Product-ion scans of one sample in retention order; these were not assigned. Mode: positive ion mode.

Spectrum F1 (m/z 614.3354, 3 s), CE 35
|| n || peak_mz || relative abundance ||
|| 1 || 523.8052 || 99 ||
|| 2 || 541.5615 || 100 ||
|| 3 || 542.2466 || 82 ||
|| 4 || 568.7858 || 60 ||
|| 5 || 600.1959 || 54 ||

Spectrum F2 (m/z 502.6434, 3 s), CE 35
|| n || peak_mz || relative abundance ||
|| 1 || 373.8966 || 100 ||
|| 2 || 399.8307 || 9 ||
|| 3 || 485.0908 || 6 ||
|| 4 || 486.3235 || 49 ||
|| 5 || 488.1242 || 35 ||
|| 6 || 495.5037 || 21 ||

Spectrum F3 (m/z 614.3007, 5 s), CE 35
|| n || peak_mz || relative abundance ||
|| 1 || 495.1524 || 27 ||
|| 2 || 523.7939 || 100 ||
|| 3 || 524.9908 || 35 ||
|| 4 || 569.8043 || 54 ||
|| 5 || 593.2866 || 62 ||
|| 6 || 595.8450 || 35 ||
|| 7 || 596.6650 || 49 ||
|| 8 || 602.1178 || 47 ||
|| 9 || 606.7316 || 21 ||

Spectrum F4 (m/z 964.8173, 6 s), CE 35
|| n || peak_mz || relative abundance ||
|| 1 || 773.6369 || 60 ||
|| 2 || 930.2338 || 100 ||
|| 3 || 950.1221 || 58 ||

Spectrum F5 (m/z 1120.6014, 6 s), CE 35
|| n || peak_mz || relative abundance ||
|| 1 || 1030.6638 || 76 ||
|| 2 || 1046.3933 || 100 ||

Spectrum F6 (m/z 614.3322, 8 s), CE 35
|| n || peak_mz || relative abundance ||
|| 1 || 495.8640 || 21 ||
|| 2 || 523.9077 || 45 ||
|| 3 || 554.8970 || 100 ||
|| 4 || 595.8278 || 42 ||
|| 5 || 599.6746 || 42 ||

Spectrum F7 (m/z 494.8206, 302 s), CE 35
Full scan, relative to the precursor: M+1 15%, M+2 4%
|| n || peak_mz || relative abundance ||
|| 1 || 275.1140 || 15 ||
|| 2 || 306.8019 || 13 ||
|| 3 || 333.0275 || 24 ||
|| 4 || 393.4094 || 35 ||
|| 5 || 407.2342 || 23 ||
|| 6 || 437.3745 || 93 ||
|| 7 || 451.2918 || 45 ||
|| 8 || 453.8920 || 100 ||
|| 9 || 464.8833 || 23 ||
|| 10 || 471.4820 || 13 ||
|| 11 || 472.4914 || 18 ||
|| 12 || 476.2460 || 24 ||
|| 13 || 477.3089 || 29 ||
|| 14 || 479.4985 || 21 ||

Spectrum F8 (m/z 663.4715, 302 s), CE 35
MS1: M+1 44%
|| n || peak_mz || relative abundance ||
|| 1 || 306.3527 || 12 ||
|| 2 || 309.8748 || 11 ||
|| 3 || 529.0525 || 11 ||
|| 4 || 551.3314 || 55 ||
|| 5 || 565.3648 || 10 ||
|| 6 || 585.6801 || 8 ||
|| 7 || 603.1207 || 8 ||
|| 8 || 607.3554 || 100 ||
|| 9 || 617.1710 || 12 ||
|| 10 || 619.6389 || 11 ||
|| 11 || 624.2134 || 17 ||
|| 12 || 639.1719 || 11 ||
|| 13 || 640.9816 || 9 ||
|| 14 || 645.4268 || 26 ||

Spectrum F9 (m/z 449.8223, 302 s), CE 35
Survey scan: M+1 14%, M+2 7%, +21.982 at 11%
|| n || peak_mz || relative abundance ||
|| 1 || 389.4030 || 32 ||
|| 2 || 390.3655 || 45 ||
|| 3 || 391.1621 || 28 ||
|| 4 || 404.2241 || 70 ||
|| 5 || 405.1501 || 56 ||
|| 6 || 407.9319 || 62 ||
|| 7 || 408.8323 || 43 ||
|| 8 || 425.9706 || 24 ||
|| 9 || 428.4720 || 25 ||
|| 10 || 429.9915 || 26 ||
|| 11 || 431.3194 || 100 ||
|| 12 || 432.3506 || 49 ||
|| 13 || 435.4506 || 27 ||
|| 14 || 439.8822 || 34 ||

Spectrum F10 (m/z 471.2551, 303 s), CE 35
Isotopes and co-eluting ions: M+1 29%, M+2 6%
|| n || peak_mz || relative abundance ||
|| 1 || 144.0513 || 17 ||
|| 2 || 218.0367 || 15 ||
|| 3 || 383.7612 || 26 ||
|| 4 || 411.3777 || 17 ||
|| 5 || 412.3971 || 27 ||
|| 6 || 425.2441 || 60 ||
|| 7 || 429.9392 || 100 ||
|| 8 || 435.4585 || 20 ||
|| 9 || 447.6806 || 15 ||
|| 10 || 451.1026 || 43 ||
|| 11 || 453.0351 || 48 ||
|| 12 || 453.6548 || 30 ||
|| 13 || 457.4135 || 25 ||
|| 14 || 462.8834 || 36 ||

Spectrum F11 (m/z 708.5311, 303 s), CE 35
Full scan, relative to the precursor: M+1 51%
|| n || peak_mz || relative abundance ||
|| 1 || 393.0118 || 18 ||
|| 2 || 410.6996 || 8 ||
|| 3 || 455.0663 || 10 ||
|| 4 || 528.7061 || 5 ||
|| 5 || 628.2006 || 9 ||
|| 6 || 641.7564 || 8 ||
|| 7 || 657.3819 || 10 ||
|| 8 || 658.2796 || 27 ||
|| 9 || 663.4290 || 100 ||
|| 10 || 664.3797 || 8 ||
|| 11 || 689.1493 || 19 ||
|| 12 || 690.5897 || 23 ||
|| 13 || 692.3343 || 11 ||
|| 14 || 700.9062 || 71 ||

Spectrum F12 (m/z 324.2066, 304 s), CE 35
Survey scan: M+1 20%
|| n || peak_mz || relative abundance ||
|| 1 || 212.0629 || 3 ||
|| 2 || 268.1755 || 100 ||

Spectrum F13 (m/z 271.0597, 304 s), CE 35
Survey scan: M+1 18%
|| n || peak_mz || relative abundance ||
|| 1 || 126.8863 || 8 ||
|| 2 || 145.0349 || 16 ||
|| 3 || 153.0541 || 100 ||
|| 4 || 161.1414 || 10 ||
|| 5 || 163.1251 || 9 ||
|| 6 || 180.9413 || 9 ||
|| 7 || 203.0567 || 21 ||
|| 8 || 207.0868 || 15 ||
|| 9 || 210.9449 || 8 ||
|| 10 || 225.0749 || 32 ||
|| 11 || 229.1703 || 40 ||
|| 12 || 230.0381 || 30 ||
|| 13 || 243.1584 || 18 ||
|| 14 || 253.0396 || 99 ||

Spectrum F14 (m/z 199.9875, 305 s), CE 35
|| n || peak_mz || relative abundance ||
|| 1 || 158.8475 || 100 ||
|| 2 || 176.8791 || 2 ||
|| 3 || 182.0255 || 2 ||

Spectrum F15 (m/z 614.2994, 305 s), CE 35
|| n || peak_mz || relative abundance ||
|| 1 || 353.0836 || 22 ||
|| 2 || 464.8279 || 49 ||
|| 3 || 469.8944 || 47 ||
|| 4 || 510.3339 || 30 ||
|| 5 || 523.9166 || 39 ||
|| 6 || 534.8607 || 31 ||
|| 7 || 555.2244 || 21 ||
|| 8 || 566.1552 || 63 ||
|| 9 || 568.8835 || 40 ||
|| 10 || 594.1006 || 20 ||
|| 11 || 595.5158 || 26 ||
|| 12 || 596.4155 || 94 ||
|| 13 || 603.4623 || 100 ||
|| 14 || 606.2308 || 24 ||

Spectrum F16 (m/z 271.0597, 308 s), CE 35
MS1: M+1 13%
|| n || peak_mz || relative abundance ||
|| 1 || 144.9771 || 22 ||
|| 2 || 152.9590 || 93 ||
|| 3 || 162.9616 || 13 ||
|| 4 || 181.0270 || 10 ||
|| 5 || 202.9635 || 37 ||
|| 6 || 207.0214 || 12 ||
|| 7 || 211.1830 || 9 ||
|| 8 || 215.1586 || 12 ||
|| 9 || 225.0437 || 52 ||
|| 10 || 229.0656 || 42 ||
|| 11 || 230.0263 || 33 ||
|| 12 || 243.0191 || 23 ||
|| 13 || 247.1781 || 10 ||
|| 14 || 253.1744 || 100 ||

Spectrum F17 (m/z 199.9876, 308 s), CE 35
|| n || peak_mz || relative abundance ||
|| 1 || 158.8829 || 100 ||
|| 2 || 181.9814 || 1 ||

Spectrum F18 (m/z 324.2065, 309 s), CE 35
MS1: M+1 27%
|| n || peak_mz || relative abundance ||
|| 1 || 184.0780 || 1 ||
|| 2 || 212.1193 || 2 ||
|| 3 || 213.1774 || 3 ||
|| 4 || 268.1720 || 100 ||
|| 5 || 269.1799 || 85 ||
|| 6 || 271.1483 || 1 ||
|| 7 || 283.0231 || 2 ||
|| 8 || 288.9546 || 3 ||
|| 9 || 297.0693 || 3 ||
|| 10 || 307.0391 || 6 ||

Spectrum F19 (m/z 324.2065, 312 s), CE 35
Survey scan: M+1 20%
|| n || peak_mz || relative abundance ||
|| 1 || 212.1141 || 3 ||
|| 2 || 268.1672 || 100 ||

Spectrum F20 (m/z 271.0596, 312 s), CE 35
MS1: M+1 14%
|| n || peak_mz || relative abundance ||
|| 1 || 120.9801 || 11 ||
|| 2 || 126.9909 || 10 ||
|| 3 || 145.0936 || 11 ||
|| 4 || 152.9843 || 86 ||
|| 5 || 163.0249 || 12 ||
|| 6 || 203.0471 || 32 ||
|| 7 || 207.1975 || 16 ||
|| 8 || 209.1190 || 9 ||
|| 9 || 211.0809 || 14 ||
|| 10 || 225.0063 || 49 ||
|| 11 || 229.1248 || 40 ||
|| 12 || 230.0412 || 32 ||
|| 13 || 243.0896 || 36 ||
|| 14 || 253.0729 || 100 ||

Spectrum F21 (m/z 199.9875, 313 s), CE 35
|| n || peak_mz || relative abundance ||
|| 1 || 158.9455 || 100 ||
|| 2 || 182.0784 || 1 ||

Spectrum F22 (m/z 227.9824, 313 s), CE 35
|| n || peak_mz || relative abundance ||
|| 1 || 130.0828 || 1 ||
|| 2 || 164.0696 || 2 ||
|| 3 || 175.0458 || 2 ||
|| 4 || 182.1504 || 4 ||
|| 5 || 186.8291 || 100 ||
|| 6 || 192.1310 || 2 ||
|| 7 || 200.2426 || 3 ||
|| 8 || 205.0948 || 3 ||
|| 9 || 210.0125 || 8 ||

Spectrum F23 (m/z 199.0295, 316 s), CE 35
|| n || peak_mz || relative abundance ||
|| 1 || 68.9757 || 11 ||
|| 2 || 71.9950 || 7 ||
|| 3 || 79.0442 || 8 ||
|| 4 || 81.0198 || 15 ||
|| 5 || 82.9512 || 28 ||
|| 6 || 93.0283 || 9 ||
|| 7 || 94.9862 || 13 ||
|| 8 || 96.9915 || 23 ||
|| 9 || 100.0369 || 7 ||
|| 10 || 107.0853 || 14 ||
|| 11 || 111.0640 || 16 ||
|| 12 || 121.0277 || 15 ||
|| 13 || 157.9910 || 100 ||
|| 14 || 181.1158 || 10 ||

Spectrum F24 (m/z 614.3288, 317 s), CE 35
|| n || peak_mz || relative abundance ||
|| 1 || 336.2834 || 59 ||
|| 2 || 433.4815 || 42 ||
|| 3 || 469.5573 || 15 ||
|| 4 || 488.7153 || 28 ||
|| 5 || 582.4080 || 28 ||
|| 6 || 583.7004 || 20 ||
|| 7 || 585.5685 || 15 ||
|| 8 || 586.8499 || 54 ||
|| 9 || 590.6339 || 62 ||
|| 10 || 591.8902 || 37 ||
|| 11 || 592.9439 || 23 ||
|| 12 || 594.0120 || 84 ||
|| 13 || 595.3565 || 100 ||
|| 14 || 595.9688 || 87 ||

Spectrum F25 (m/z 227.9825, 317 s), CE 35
|| n || peak_mz || relative abundance ||
|| 1 || 84.0490 || 1 ||
|| 2 || 157.0412 || 1 ||
|| 3 || 164.0464 || 3 ||
|| 4 || 171.1589 || 2 ||
|| 5 || 181.9482 || 2 ||
|| 6 || 186.9270 || 100 ||
|| 7 || 200.2251 || 4 ||
|| 8 || 204.9471 || 3 ||
|| 9 || 209.2604 || 2 ||
|| 10 || 210.1222 || 8 ||

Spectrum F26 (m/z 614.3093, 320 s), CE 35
|| n || peak_mz || relative abundance ||
|| 1 || 175.0467 || 42 ||
|| 2 || 183.2099 || 52 ||
|| 3 || 465.5081 || 38 ||
|| 4 || 526.4775 || 39 ||
|| 5 || 532.1717 || 56 ||
|| 6 || 533.4295 || 35 ||
|| 7 || 539.8612 || 45 ||
|| 8 || 555.8804 || 51 ||
|| 9 || 567.9842 || 46 ||
|| 10 || 569.2814 || 55 ||
|| 11 || 582.5245 || 73 ||
|| 12 || 590.5347 || 71 ||
|| 13 || 595.7566 || 53 ||
|| 14 || 600.3873 || 100 ||

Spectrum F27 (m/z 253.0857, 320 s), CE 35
|| n || peak_mz || relative abundance ||
|| 1 || 127.0702 || 9 ||
|| 2 || 151.0350 || 34 ||
|| 3 || 152.1059 || 7 ||
|| 4 || 174.9946 || 10 ||
|| 5 || 176.8612 || 7 ||
|| 6 || 188.9741 || 8 ||
|| 7 || 193.0136 || 12 ||
|| 8 || 197.1116 || 8 ||
|| 9 || 207.0755 || 17 ||
|| 10 || 211.2052 || 12 ||
|| 11 || 211.9608 || 23 ||
|| 12 || 217.0441 || 10 ||
|| 13 || 225.1481 || 27 ||
|| 14 || 235.0176 || 100 ||

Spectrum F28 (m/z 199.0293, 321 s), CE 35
|| n || peak_mz || relative abundance ||
|| 1 || 68.9234 || 11 ||
|| 2 || 71.9402 || 6 ||
|| 3 || 80.9623 || 13 ||
|| 4 || 82.9764 || 28 ||
|| 5 || 93.0562 || 9 ||
|| 6 || 95.0019 || 10 ||
|| 7 || 97.0130 || 24 ||
|| 8 || 100.0434 || 9 ||
|| 9 || 106.9848 || 13 ||
|| 10 || 110.9948 || 13 ||
|| 11 || 114.0337 || 7 ||
|| 12 || 121.0617 || 12 ||
|| 13 || 157.9816 || 100 ||
|| 14 || 181.0658 || 16 ||

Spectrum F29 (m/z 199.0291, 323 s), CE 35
|| n || peak_mz || relative abundance ||
|| 1 || 69.0108 || 12 ||
|| 2 || 81.0511 || 12 ||
|| 3 || 83.0259 || 20 ||
|| 4 || 86.0010 || 7 ||
|| 5 || 93.0590 || 12 ||
|| 6 || 94.9397 || 11 ||
|| 7 || 97.0275 || 24 ||
|| 8 || 100.0440 || 9 ||
|| 9 || 107.0001 || 12 ||
|| 10 || 111.0025 || 14 ||
|| 11 || 114.0384 || 7 ||
|| 12 || 121.0702 || 12 ||
|| 13 || 157.9188 || 100 ||
|| 14 || 181.0292 || 12 ||

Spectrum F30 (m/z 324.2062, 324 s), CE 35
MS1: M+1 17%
|| n || peak_mz || relative abundance ||
|| 1 || 212.0434 || 3 ||
|| 2 || 213.1613 || 3 ||
|| 3 || 268.1628 || 77 ||
|| 4 || 269.1896 || 100 ||
|| 5 || 271.1879 || 2 ||
|| 6 || 283.2183 || 2 ||
|| 7 || 283.9957 || 1 ||
|| 8 || 288.7272 || 3 ||
|| 9 || 297.1515 || 3 ||
|| 10 || 307.1572 || 3 ||

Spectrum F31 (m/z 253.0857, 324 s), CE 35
|| n || peak_mz || relative abundance ||
|| 1 || 127.0337 || 13 ||
|| 2 || 129.1486 || 6 ||
|| 3 || 151.0850 || 40 ||
|| 4 || 175.1118 || 9 ||
|| 5 || 193.0726 || 12 ||
|| 6 || 197.1922 || 20 ||
|| 7 || 207.1318 || 19 ||
|| 8 || 211.1015 || 9 ||
|| 9 || 211.9356 || 25 ||
|| 10 || 217.0480 || 7 ||
|| 11 || 223.1067 || 6 ||
|| 12 || 225.1532 || 19 ||
|| 13 || 235.0105 || 100 ||
|| 14 || 238.1550 || 9 ||

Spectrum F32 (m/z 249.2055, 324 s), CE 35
|| n || peak_mz || relative abundance ||
|| 1 || 100.9225 || 5 ||
|| 2 || 114.9228 || 27 ||
|| 3 || 117.0353 || 15 ||
|| 4 || 161.0219 || 3 ||
|| 5 || 172.9585 || 100 ||
|| 6 || 174.9801 || 12 ||
|| 7 || 189.0894 || 4 ||
|| 8 || 193.1114 || 10 ||
|| 9 || 203.1101 || 20 ||
|| 10 || 205.1290 || 7 ||
|| 11 || 208.1061 || 6 ||
|| 12 || 209.0010 || 3 ||
|| 13 || 221.1213 || 11 ||
|| 14 || 231.1311 || 36 ||

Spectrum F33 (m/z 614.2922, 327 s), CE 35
|| n || peak_mz || relative abundance ||
|| 1 || 358.0529 || 12 ||
|| 2 || 508.9555 || 26 ||
|| 3 || 527.1970 || 14 ||
|| 4 || 572.0312 || 9 ||
|| 5 || 586.5579 || 100 ||
|| 6 || 592.8835 || 52 ||
|| 7 || 596.1608 || 26 ||
|| 8 || 596.8527 || 53 ||
|| 9 || 602.3499 || 62 ||

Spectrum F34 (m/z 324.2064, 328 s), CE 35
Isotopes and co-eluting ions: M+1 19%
|| n || peak_mz || relative abundance ||
|| 1 || 212.1999 || 3 ||
|| 2 || 213.1008 || 3 ||
|| 3 || 268.2095 || 100 ||
|| 4 || 269.2900 || 87 ||
|| 5 || 271.0221 || 1 ||
|| 6 || 283.2965 || 1 ||
|| 7 || 288.9137 || 3 ||
|| 8 || 297.3137 || 1 ||
|| 9 || 306.9880 || 5 ||

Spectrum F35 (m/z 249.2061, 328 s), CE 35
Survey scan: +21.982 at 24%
|| n || peak_mz || relative abundance ||
|| 1 || 101.0432 || 8 ||
|| 2 || 114.9785 || 30 ||
|| 3 || 117.0574 || 17 ||
|| 4 || 173.1714 || 100 ||
|| 5 || 175.0009 || 21 ||
|| 6 || 189.0497 || 13 ||
|| 7 || 192.9173 || 11 ||
|| 8 || 203.0769 || 31 ||
|| 9 || 204.8462 || 9 ||
|| 10 || 207.1281 || 18 ||
|| 11 || 208.0463 || 13 ||
|| 12 || 220.1856 || 7 ||
|| 13 || 221.1125 || 28 ||
|| 14 || 231.0650 || 62 ||

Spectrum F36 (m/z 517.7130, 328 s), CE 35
|| n || peak_mz || relative abundance ||
|| 1 || 179.0827 || 48 ||
|| 2 || 317.1412 || 15 ||
|| 3 || 421.1060 || 88 ||
|| 4 || 449.7286 || 27 ||
|| 5 || 459.5294 || 87 ||
|| 6 || 470.2890 || 91 ||
|| 7 || 471.2613 || 55 ||
|| 8 || 475.8854 || 93 ||
|| 9 || 479.8521 || 100 ||
|| 10 || 484.1381 || 31 ||
|| 11 || 488.0106 || 50 ||
|| 12 || 496.6558 || 95 ||
|| 13 || 498.5643 || 74 ||
|| 14 || 513.4553 || 30 ||

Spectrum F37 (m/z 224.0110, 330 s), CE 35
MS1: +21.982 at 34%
|| n || peak_mz || relative abundance ||
|| 1 || 153.1255 || 9 ||
|| 2 || 154.9883 || 4 ||
|| 3 || 165.8001 || 5 ||
|| 4 || 177.0761 || 13 ||
|| 5 || 180.0376 || 8 ||
|| 6 || 182.8928 || 100 ||
|| 7 || 193.0579 || 5 ||
|| 8 || 195.0098 || 8 ||
|| 9 || 196.0526 || 12 ||
|| 10 || 200.9136 || 9 ||
|| 11 || 205.0865 || 22 ||
|| 12 || 206.0647 || 32 ||
|| 13 || 207.0679 || 14 ||
|| 14 || 208.1122 || 9 ||

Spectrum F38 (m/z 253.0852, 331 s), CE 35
|| n || peak_mz || relative abundance ||
|| 1 || 126.9420 || 10 ||
|| 2 || 151.0240 || 47 ||
|| 3 || 174.9845 || 8 ||
|| 4 || 176.9335 || 5 ||
|| 5 || 179.1085 || 7 ||
|| 6 || 193.0460 || 8 ||
|| 7 || 197.0261 || 6 ||
|| 8 || 206.9883 || 28 ||
|| 9 || 211.0503 || 9 ||
|| 10 || 212.0030 || 26 ||
|| 11 || 217.0594 || 6 ||
|| 12 || 223.0816 || 9 ||
|| 13 || 225.1329 || 27 ||
|| 14 || 234.9660 || 100 ||

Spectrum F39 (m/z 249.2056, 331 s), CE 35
|| n || peak_mz || relative abundance ||
|| 1 || 101.0313 || 10 ||
|| 2 || 114.9604 || 41 ||
|| 3 || 116.9895 || 13 ||
|| 4 || 172.9877 || 100 ||
|| 5 || 175.0839 || 17 ||
|| 6 || 189.1193 || 8 ||
|| 7 || 193.0287 || 11 ||
|| 8 || 203.0280 || 28 ||
|| 9 || 205.0058 || 5 ||
|| 10 || 207.2435 || 11 ||
|| 11 || 208.0499 || 13 ||
|| 12 || 221.0526 || 24 ||
|| 13 || 231.0884 || 44 ||
|| 14 || 233.9136 || 6 ||

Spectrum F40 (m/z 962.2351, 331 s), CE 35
|| n || peak_mz || relative abundance ||
|| 1 || 854.3328 || 13 ||
|| 2 || 874.2452 || 27 ||
|| 3 || 937.4500 || 97 ||
|| 4 || 940.9985 || 42 ||
|| 5 || 942.5767 || 64 ||
|| 6 || 943.6829 || 100 ||
|| 7 || 944.7405 || 25 ||

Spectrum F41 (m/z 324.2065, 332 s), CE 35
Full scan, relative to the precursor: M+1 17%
|| n || peak_mz || relative abundance ||
|| 1 || 212.0628 || 4 ||
|| 2 || 268.1827 || 100 ||

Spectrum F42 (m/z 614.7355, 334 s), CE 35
|| n || peak_mz || relative abundance ||
|| 1 || 344.9412 || 39 ||
|| 2 || 438.0755 || 46 ||
|| 3 || 478.8948 || 32 ||
|| 4 || 494.9722 || 24 ||
|| 5 || 504.4852 || 45 ||
|| 6 || 517.1896 || 11 ||
|| 7 || 552.6609 || 39 ||
|| 8 || 573.2742 || 19 ||
|| 9 || 574.0397 || 28 ||
|| 10 || 585.5290 || 13 ||
|| 11 || 595.2050 || 10 ||
|| 12 || 596.2433 || 54 ||
|| 13 || 602.5540 || 16 ||
|| 14 || 614.7435 || 100 ||

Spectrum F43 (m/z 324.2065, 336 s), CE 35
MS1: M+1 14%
|| n || peak_mz || relative abundance ||
|| 1 || 212.0747 || 3 ||
|| 2 || 268.1990 || 100 ||

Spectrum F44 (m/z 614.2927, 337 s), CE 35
|| n || peak_mz || relative abundance ||
|| 1 || 286.8331 || 33 ||
|| 2 || 485.8881 || 56 ||
|| 3 || 525.5221 || 40 ||
|| 4 || 533.6858 || 46 ||
|| 5 || 550.6781 || 24 ||
|| 6 || 556.4951 || 50 ||
|| 7 || 567.9496 || 69 ||
|| 8 || 570.9813 || 25 ||
|| 9 || 572.9601 || 100 ||
|| 10 || 573.8526 || 33 ||
|| 11 || 575.1851 || 52 ||
|| 12 || 587.4315 || 25 ||
|| 13 || 596.1710 || 30 ||
|| 14 || 597.3654 || 55 ||

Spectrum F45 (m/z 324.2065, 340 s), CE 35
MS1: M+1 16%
|| n || peak_mz || relative abundance ||
|| 1 || 212.1907 || 3 ||
|| 2 || 268.1754 || 100 ||

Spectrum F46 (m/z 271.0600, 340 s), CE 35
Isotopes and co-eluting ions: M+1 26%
|| n || peak_mz || relative abundance ||
|| 1 || 119.1237 || 10 ||
|| 2 || 152.9427 || 82 ||
|| 3 || 181.1002 || 13 ||
|| 4 || 187.0491 || 7 ||
|| 5 || 198.0505 || 7 ||
|| 6 || 199.0987 || 8 ||
|| 7 || 203.0389 || 77 ||
|| 8 || 214.9471 || 16 ||
|| 9 || 224.9829 || 27 ||
|| 10 || 228.9761 || 30 ||
|| 11 || 230.1092 || 25 ||
|| 12 || 235.0859 || 12 ||
|| 13 || 243.2195 || 24 ||
|| 14 || 253.0771 || 100 ||

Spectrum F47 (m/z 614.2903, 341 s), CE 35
|| n || peak_mz || relative abundance ||
|| 1 || 357.1890 || 64 ||
|| 2 || 395.3926 || 83 ||
|| 3 || 441.8989 || 23 ||
|| 4 || 483.5278 || 82 ||
|| 5 || 484.5448 || 83 ||
|| 6 || 521.8994 || 37 ||
|| 7 || 552.3538 || 39 ||
|| 8 || 566.3998 || 71 ||
|| 9 || 568.1880 || 100 ||
|| 10 || 570.8132 || 27 ||
|| 11 || 572.7328 || 51 ||
|| 12 || 575.8914 || 30 ||
|| 13 || 596.0250 || 56 ||
|| 14 || 601.2000 || 42 ||

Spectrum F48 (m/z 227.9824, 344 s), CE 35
|| n || peak_mz || relative abundance ||
|| 1 || 163.9897 || 2 ||
|| 2 || 171.0688 || 1 ||
|| 3 || 182.1600 || 4 ||
|| 4 || 186.9021 || 100 ||
|| 5 || 200.0351 || 3 ||
|| 6 || 204.8906 || 5 ||
|| 7 || 210.0900 || 8 ||

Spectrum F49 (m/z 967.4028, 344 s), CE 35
|| n || peak_mz || relative abundance ||
|| 1 || 919.6450 || 13 ||
|| 2 || 920.6862 || 37 ||
|| 3 || 927.4722 || 100 ||
|| 4 || 931.5285 || 22 ||
|| 5 || 948.7258 || 38 ||

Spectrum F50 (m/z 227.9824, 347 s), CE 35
|| n || peak_mz || relative abundance ||
|| 1 || 163.9930 || 1 ||
|| 2 || 181.9721 || 2 ||
|| 3 || 186.8509 || 100 ||
|| 4 || 198.0062 || 1 ||
|| 5 || 199.9897 || 3 ||
|| 6 || 204.9129 || 2 ||
|| 7 || 209.1514 || 2 ||
|| 8 || 210.1796 || 5 ||
|| 9 || 211.0859 || 1 ||

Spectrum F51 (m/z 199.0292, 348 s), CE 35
|| n || peak_mz || relative abundance ||
|| 1 || 68.9682 || 15 ||
|| 2 || 80.9786 || 12 ||
|| 3 || 82.9846 || 21 ||
|| 4 || 85.9998 || 7 ||
|| 5 || 93.0276 || 11 ||
|| 6 || 95.0720 || 11 ||
|| 7 || 97.0254 || 28 ||
|| 8 || 100.0695 || 9 ||
|| 9 || 106.9609 || 16 ||
|| 10 || 111.0741 || 12 ||
|| 11 || 114.0892 || 7 ||
|| 12 || 121.0541 || 12 ||
|| 13 || 157.9836 || 100 ||
|| 14 || 181.1338 || 12 ||

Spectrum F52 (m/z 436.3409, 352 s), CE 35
|| n || peak_mz || relative abundance ||
|| 1 || 149.0103 || 1 ||
|| 2 || 260.1667 || 3 ||
|| 3 || 372.7267 || 2 ||
|| 4 || 382.2214 || 1 ||
|| 5 || 389.8219 || 4 ||
|| 6 || 391.0854 || 100 ||
|| 7 || 394.8669 || 2 ||
|| 8 || 400.2323 || 1 ||
|| 9 || 404.6540 || 1 ||
|| 10 || 408.6806 || 2 ||
|| 11 || 418.3885 || 4 ||
|| 12 || 426.2868 || 1 ||
|| 13 || 427.2321 || 3 ||

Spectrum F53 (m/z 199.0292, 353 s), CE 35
|| n || peak_mz || relative abundance ||
|| 1 || 69.0679 || 13 ||
|| 2 || 80.9761 || 12 ||
|| 3 || 83.0723 || 23 ||
|| 4 || 93.0657 || 10 ||
|| 5 || 94.9658 || 9 ||
|| 6 || 97.0559 || 25 ||
|| 7 || 100.1105 || 7 ||
|| 8 || 107.0201 || 13 ||
|| 9 || 111.0717 || 14 ||
|| 10 || 114.0408 || 8 ||
|| 11 || 121.0346 || 14 ||
|| 12 || 128.1472 || 8 ||
|| 13 || 157.8887 || 100 ||
|| 14 || 181.1200 || 9 ||

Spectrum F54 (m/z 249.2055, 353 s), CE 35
|| n || peak_mz || relative abundance ||
|| 1 || 101.0726 || 3 ||
|| 2 || 114.9464 || 29 ||
|| 3 || 116.9571 || 10 ||
|| 4 || 161.0051 || 3 ||
|| 5 || 173.0709 || 100 ||
|| 6 || 174.9716 || 14 ||
|| 7 || 193.0659 || 9 ||
|| 8 || 202.9671 || 16 ||
|| 9 || 204.9560 || 3 ||
|| 10 || 207.1349 || 9 ||
|| 11 || 207.9641 || 10 ||
|| 12 || 208.9283 || 4 ||
|| 13 || 221.0402 || 6 ||
|| 14 || 231.1659 || 38 ||

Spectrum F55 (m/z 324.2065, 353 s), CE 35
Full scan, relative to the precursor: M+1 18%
|| n || peak_mz || relative abundance ||
|| 1 || 212.1302 || 3 ||
|| 2 || 213.1859 || 2 ||
|| 3 || 268.1565 || 80 ||
|| 4 || 269.1823 || 100 ||
|| 5 || 279.0232 || 1 ||
|| 6 || 283.1479 || 1 ||
|| 7 || 288.8517 || 2 ||
|| 8 || 297.2278 || 1 ||
|| 9 || 307.1931 || 4 ||

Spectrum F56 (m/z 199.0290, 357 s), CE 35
|| n || peak_mz || relative abundance ||
|| 1 || 68.9319 || 11 ||
|| 2 || 80.9860 || 13 ||
|| 3 || 83.0578 || 22 ||
|| 4 || 92.9980 || 12 ||
|| 5 || 94.9524 || 13 ||
|| 6 || 96.9052 || 26 ||
|| 7 || 99.8794 || 9 ||
|| 8 || 107.0377 || 10 ||
|| 9 || 111.0112 || 10 ||
|| 10 || 121.1280 || 14 ||
|| 11 || 125.1041 || 7 ||
|| 12 || 128.0257 || 7 ||
|| 13 || 157.9088 || 100 ||
|| 14 || 181.1400 || 10 ||

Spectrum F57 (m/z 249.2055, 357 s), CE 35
|| n || peak_mz || relative abundance ||
|| 1 || 101.0996 || 6 ||
|| 2 || 115.0914 || 22 ||
|| 3 || 117.0405 || 9 ||
|| 4 || 172.9571 || 100 ||
|| 5 || 175.0465 || 17 ||
|| 6 || 176.9987 || 3 ||
|| 7 || 189.0849 || 3 ||
|| 8 || 192.9904 || 6 ||
|| 9 || 203.1364 || 17 ||
|| 10 || 205.1488 || 3 ||
|| 11 || 206.9631 || 6 ||
|| 12 || 208.0629 || 10 ||
|| 13 || 221.0200 || 9 ||
|| 14 || 231.0812 || 36 ||

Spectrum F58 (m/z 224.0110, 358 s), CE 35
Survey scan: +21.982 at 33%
|| n || peak_mz || relative abundance ||
|| 1 || 149.1409 || 2 ||
|| 2 || 152.9818 || 7 ||
|| 3 || 165.0299 || 5 ||
|| 4 || 177.2052 || 5 ||
|| 5 || 178.0492 || 5 ||
|| 6 || 181.2182 || 9 ||
|| 7 || 182.0213 || 3 ||
|| 8 || 183.0333 || 100 ||
|| 9 || 195.0886 || 4 ||
|| 10 || 196.0010 || 5 ||
|| 11 || 206.1323 || 14 ||
|| 12 || 207.0216 || 5 ||
|| 13 || 208.1413 || 5 ||
|| 14 || 209.1821 || 4 ||

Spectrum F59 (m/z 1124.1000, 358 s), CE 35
|| n || peak_mz || relative abundance ||
|| 1 || 778.0471 || 41 ||
|| 2 || 780.1113 || 100 ||
|| 3 || 880.3396 || 40 ||
|| 4 || 891.5142 || 25 ||
|| 5 || 970.1338 || 57 ||
|| 6 || 990.4634 || 67 ||
|| 7 || 991.1400 || 20 ||
|| 8 || 992.1003 || 81 ||
|| 9 || 1054.4731 || 18 ||
|| 10 || 1105.1167 || 37 ||

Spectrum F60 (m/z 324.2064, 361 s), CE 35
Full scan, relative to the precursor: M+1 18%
|| n || peak_mz || relative abundance ||
|| 1 || 212.1848 || 4 ||
|| 2 || 268.1624 || 100 ||

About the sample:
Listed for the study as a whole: Petroselinum crispum, blank sample
Mass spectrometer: LTQ-FT (Thermo Fisher Scientific)
Sample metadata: treatment: cultivation shelf grown, 34S labeled; organism: Petroselinum crispum; tissue: root
Project: LC-MS analysis of parsley
Repository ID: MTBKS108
